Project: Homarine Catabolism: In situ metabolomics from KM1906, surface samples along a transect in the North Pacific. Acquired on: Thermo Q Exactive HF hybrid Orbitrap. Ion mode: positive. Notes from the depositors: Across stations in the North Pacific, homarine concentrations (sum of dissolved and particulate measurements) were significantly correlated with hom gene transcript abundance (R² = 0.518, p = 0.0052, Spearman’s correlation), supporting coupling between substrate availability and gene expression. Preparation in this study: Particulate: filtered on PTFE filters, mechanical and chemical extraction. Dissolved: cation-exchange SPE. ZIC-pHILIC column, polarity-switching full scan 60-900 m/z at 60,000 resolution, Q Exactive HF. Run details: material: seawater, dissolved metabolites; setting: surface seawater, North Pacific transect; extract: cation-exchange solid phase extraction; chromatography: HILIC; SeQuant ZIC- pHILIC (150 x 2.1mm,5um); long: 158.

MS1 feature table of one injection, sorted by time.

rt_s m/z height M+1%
411 105.070 1.7e4 -
413 162.112 3.6e4 -
413 126.091 1.8e4 -
414 170.118 2.3e4 -
414 340.348 1.9e4 -
414 366.373 1.7e4 -
414 153.127 1.5e4 -
414 77.080 2.6e4 -
414 246.243 1.8e4 -
414 155.118 1.8e4 -
414 110.060 1.7e4 -
414 180.066 1.7e4 -
414 121.040 1.7e4 -
414 182.048 1.6e4 -
414 122.071 1.6e4 -
415 154.086 2.6e4 -
415 388.212 2.1e4 -
415 180.982 1.7e4 -
415 98.060 1.5e4 -
417 401.887 2.0e4 -
417 176.092 1.9e4 -
417 239.095 1.7e4 -
418 112.051 8.0e4 -
418 154.050 3.0e4 -
418 114.067 2.1e4 -
418 126.128 1.9e4 -
418 432.238 1.6e4 -
418 166.086 1.5e4 -
419 125.082 2.4e4 -
420 231.134 3.4e4 -
420 162.984 1.9e4 -
420 123.041 1.8e4 -
420 168.946 1.6e4 -
421 141.139 6.7e4 -
421 99.038 2.3e4 -
421 251.223 2.3e4 -
421 240.918 1.8e4 -
421 416.373 1.6e4 -
422 189.066 4.2e4 -
422 123.117 2.3e4 -
422 104.107 2.2e4 -
422 262.238 1.9e4 -
422 164.107 1.7e4 -
423 98.091 3.6e4 -
423 186.953 3.1e4 -
423 208.181 2.8e4 -
423 157.170 1.9e4 -
423 129.139 1.8e4 -
423 199.049 1.6e4 -
424 63.064 2.6e4 -
424 128.107 2.1e4 -
424 319.055 2.0e4 -
424 213.185 1.6e4 -
425 161.012 2.2e4 -
425 164.971 2.1e4 -
425 382.877 2.1e4 -
425 216.159 2.0e4 -
425 218.211 1.9e4 -
425 230.065 1.8e4 -
425 189.148 1.8e4 -
426 160.023 1.9e4 -
426 142.004 1.8e4 -
426 226.107 1.7e4 -
426 153.077 1.7e4 -
426 179.064 1.7e4 -
426 242.223 1.8e4 -
426 230.916 1.7e4 -
426 197.129 1.7e4 -
426 202.144 1.7e4 -
427 118.052 8.4e4 -
427 148.039 2.0e4 -
427 99.025 1.8e4 -
427 122.060 1.8e4 -
427 244.118 1.8e4 -
428 141.091 2.3e4 -
428 145.097 1.8e4 -
429 199.127 6.1e4 -
429 198.149 2.8e4 -
429 157.097 2.7e4 -
429 200.968 2.6e4 -
429 128.144 2.0e4 -
429 80.948 1.7e4 -
429 106.075 1.7e4 -
430 141.983 2.3e4 -
430 151.050 1.5e4 -
431 148.097 3.6e4 -
431 170.118 2.4e4 -
431 178.123 2.0e4 -
431 68.050 1.9e4 -
431 149.117 1.8e4 -
431 164.092 1.7e4 -
432 312.040 6.4e4 -
432 144.927 3.1e4 -
432 148.034 3.0e4 -
432 127.075 1.7e4 -
433 84.057 3.6e4 -
433 314.147 2.5e4 -
434 469.938 3.3e4 -
434 117.139 2.1e4 -
434 109.076 2.0e4 -
